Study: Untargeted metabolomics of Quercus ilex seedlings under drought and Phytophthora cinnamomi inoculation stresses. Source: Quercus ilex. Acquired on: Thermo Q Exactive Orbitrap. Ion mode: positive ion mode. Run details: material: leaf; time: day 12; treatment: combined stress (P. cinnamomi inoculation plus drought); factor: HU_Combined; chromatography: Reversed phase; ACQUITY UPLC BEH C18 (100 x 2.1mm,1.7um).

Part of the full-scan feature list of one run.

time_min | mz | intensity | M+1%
7.84 | 211.1326 | 2.9e6 | 12
7.84 | 183.1376 | 2.1e6 | 15
7.84 | 193.1222 | 2.1e6 | 14
7.84 | 267.0899 | 1.4e6 | -
7.85 | 243.1587 | 1.2e7 | 13
7.85 | 227.1038 | 4.2e6 | 14
7.85 | 299.1161 | 3.9e6 | 14
7.85 | 225.1481 | 3.9e6 | 15
7.85 | 273.1068 | 2.3e6 | 14
7.86 | 235.1662 | 3.2e6 | -
7.86 | 249.1456 | 1.4e6 | -
7.87 | 195.1740 | 1.4e6 | 16
7.88 | 381.2604 | 4.0e6 | 20
7.88 | 266.1723 | 1.2e7 | 14
7.88 | 244.1904 | 8.9e6 | 14
7.88 | 226.1797 | 6.0e6 | 14
7.89 | 293.2106 | 5.2e6 | 21
7.89 | 227.1637 | 4.6e6 | 15
7.89 | 275.2001 | 3.4e6 | 17
7.89 | 346.2582 | 3.4e6 | 22
7.89 | 195.1377 | 2.7e6 | 14
7.89 | 527.2453 | 2.5e6 | 24
7.89 | 367.1785 | 1.8e6 | 20
7.89 | 229.1795 | 9.2e6 | 14
7.89 | 251.1613 | 7.8e6 | 13
7.91 | 323.2575 | 2.3e6 | 22
7.92 | 125.9860 | 7.7e6 | -
7.92 | 381.0573 | 2.0e6 | 20
7.92 | 359.0754 | 1.7e6 | 21
7.92 | 315.1925 | 3.7e6 | 20
7.94 | 165.1271 | 5.5e6 | 12
7.94 | 147.1165 | 2.8e6 | 11
7.94 | 229.1430 | 2.4e6 | 13
7.94 | 673.3911 | 2.2e6 | 38
7.94 | 211.1689 | 1.5e6 | 13
7.94 | 282.2035 | 1.1e7 | 14
7.94 | 243.1587 | 5.9e6 | 14
7.94 | 257.1742 | 4.9e6 | 13
7.94 | 279.0929 | 3.0e6 | 20
7.94 | 301.0748 | 1.7e6 | 19
7.94 | 139.0543 | 1.4e6 | -
7.95 | 228.1954 | 7.7e6 | 14
7.95 | 250.1773 | 4.6e6 | 15
7.96 | 517.2399 | 2.7e6 | 28
7.98 | 249.1456 | 3.4e6 | 15
7.98 | 277.1769 | 5.3e6 | 15
7.98 | 237.1455 | 1.6e6 | 12
7.99 | 235.1662 | 2.7e6 | -
8.00 | 367.2811 | 4.6e6 | 23
8.00 | 203.1791 | 2.9e6 | 16
8.00 | 405.2239 | 1.4e6 | 22
8.00 | 233.1507 | 6.0e6 | 13
8.00 | 193.1584 | 4.6e6 | 15
8.00 | 221.1895 | 1.7e6 | 19
8.03 | 275.1248 | 1.7e6 | 16
8.06 | 125.9860 | 8.8e6 | -
8.06 | 239.1249 | 1.6e6 | 13
8.06 | 805.1726 | 2.5e6 | 42
8.06 | 783.1907 | 2.5e6 | 40
8.07 | 277.1770 | 7.6e6 | 16
8.07 | 255.1950 | 2.2e6 | 15
8.07 | 531.3492 | 1.9e6 | 29
8.10 | 231.1351 | 4.7e6 | 14
8.10 | 209.1533 | 2.5e6 | 13
8.11 | 409.1613 | 1.8e6 | 24
8.13 | 385.2917 | 2.8e6 | 22
8.16 | 263.0557 | 3.4e6 | -
8.17 | 355.2447 | 5.0e6 | 21
8.17 | 333.2628 | 4.2e6 | 20
8.17 | 259.1663 | 2.5e6 | 15
8.17 | 237.1844 | 5.8e6 | 15
8.17 | 531.3493 | 1.8e6 | -
8.17 | 223.0632 | 1.6e6 | -
8.18 | 253.1404 | 1.7e6 | 14
8.19 | 671.3753 | 5.0e6 | 40
8.19 | 353.2292 | 1.1e7 | 18
8.19 | 451.3197 | 2.5e6 | 34
8.19 | 295.2263 | 2.1e6 | 20
8.19 | 195.1377 | 1.9e6 | -
8.19 | 348.2738 | 1.9e6 | 18
8.20 | 227.1637 | 3.8e6 | 15
8.20 | 341.2658 | 1.9e6 | -
8.20 | 453.3355 | 6.2e6 | 31
8.20 | 379.2447 | 3.2e6 | 23
8.20 | 668.4357 | 1.7e6 | 38
8.20 | 205.1583 | 1.6e6 | -
8.21 | 231.1351 | 6.5e6 | 14
8.21 | 351.2135 | 3.2e6 | 19
8.21 | 489.3565 | 2.4e6 | 34
8.21 | 209.1533 | 3.4e6 | 16
8.22 | 261.1820 | 3.8e6 | 16
8.22 | 263.1249 | 2.8e6 | 14
8.22 | 383.2760 | 7.1e6 | 19
8.22 | 369.2968 | 2.2e6 | 22
8.24 | 320.2943 | 1.6e6 | 24
8.25 | 184.9852 | 2.6e6 | -
8.25 | 237.1455 | 2.3e6 | 13
8.25 | 279.1925 | 2.0e6 | 17
8.26 | 395.1821 | 3.7e6 | 25
8.26 | 142.0347 | 2.8e6 | -
